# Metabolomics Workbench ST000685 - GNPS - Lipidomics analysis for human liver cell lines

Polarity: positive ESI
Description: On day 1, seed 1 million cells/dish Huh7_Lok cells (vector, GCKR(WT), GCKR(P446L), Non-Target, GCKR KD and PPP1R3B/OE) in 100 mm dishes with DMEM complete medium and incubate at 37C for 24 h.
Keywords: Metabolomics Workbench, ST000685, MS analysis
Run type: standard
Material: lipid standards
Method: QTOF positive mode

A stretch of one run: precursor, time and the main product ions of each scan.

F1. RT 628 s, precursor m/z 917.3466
1. 611.8779	12.83
2. 612.8838	81.79
3. 613.8901	61.96
4. 614.8921	7.96
5. 914.3919	1.76
6. 917.3412	100.00

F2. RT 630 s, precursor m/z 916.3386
1. 610.8734	4.00
2. 611.8790	42.36
3. 612.8857	39.09
4. 613.8914	14.18
5. 614.8955	1.64
6. 916.3397	100.00

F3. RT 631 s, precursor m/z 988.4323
1. 88.0770	0.70
2. 88.1137	12.71
3. 89.1199	0.75
4. 611.8746	16.31
5. 612.8818	13.10
6. 613.8924	7.05
7. 717.6826	2.14
8. 745.6772	0.55
9. 799.7173	1.69
10. 901.3564	1.80
11. 906.7742	1.80
12. 911.5031	1.81
13. 916.2474	1.81
14. 919.2659	0.61
15. 922.3091	6.82
16. 923.2839	3.64
17. 925.5410	1.82
18. 925.5818	2.43
19. 928.3813	0.61
20. 928.5048	4.87
21. 929.5040	0.61
22. 953.8167	0.62
23. 971.8155	7.78
24. 988.4331	100.00

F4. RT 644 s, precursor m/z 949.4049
1. 610.9029	0.90
2. 612.8876	17.61
3. 613.8946	16.63
4. 614.8950	1.57
5. 643.9249	0.92
6. 643.9571	0.92
7. 644.9391	35.79
8. 645.9498	14.64
9. 646.9510	2.31
10. 693.7040	1.91
11. 869.7660	2.01
12. 889.3824	2.16
13. 889.4645	1.62
14. 889.5646	2.16
15. 913.4091	1.64
16. 946.3652	1.67
17. 949.4053	100.00

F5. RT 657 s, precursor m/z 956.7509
1. 601.5117	2.71
2. 659.5995	4.50
3. 855.7969	2.76
4. 871.7713	100.00
5. 874.7751	4.50
6. 956.7504	89.75

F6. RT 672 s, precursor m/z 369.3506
1. 81.0706	2.57
2. 83.0863	1.31
3. 93.0703	1.27
4. 95.0858	3.23
5. 105.0703	1.58
6. 107.0856	1.44
7. 109.1011	3.27
8. 119.0853	3.36
9. 121.1010	2.49
10. 123.1165	2.38
11. 133.1009	3.50
12. 135.1162	7.17
13. 147.1164	13.43
14. 149.1320	4.59
15. 159.1166	1.51
16. 161.1319	11.80
17. 163.1475	1.94
18. 175.1479	5.26
19. 179.1792	1.24
20. 187.1477	1.19
21. 189.1631	2.95
22. 201.1628	2.22
23. 203.1788	2.86
24. 205.1945	1.39
25. 215.1791	4.09
26. 217.1948	1.94
27. 219.2103	1.74
28. 229.1950	2.04
29. 233.2263	2.75
30. 243.2105	4.19
31. 247.2417	1.57
32. 257.2260	2.99
33. 259.2419	3.85
34. 273.2578	2.21
35. 287.2731	3.00
36. 369.3528	100.00

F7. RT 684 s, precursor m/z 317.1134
1. 80.9486	1.30
2. 82.9452	0.50
3. 88.1137	0.97
4. 98.9760	2.39
5. 196.9184	0.58
6. 214.9545	1.01
7. 231.9717	0.63
8. 256.9646	15.87
9. 256.9858	0.66
10. 258.2500	0.99
11. 274.9737	3.53
12. 299.1626	1.43
13. 317.1145	100.00

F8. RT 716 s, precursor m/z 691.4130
1. 301.1401	32.59
2. 413.2656	100.00
3. 691.4180	31.37

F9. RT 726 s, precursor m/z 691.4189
1. 301.1407	34.40
2. 413.2649	100.00
3. 691.4170	34.38
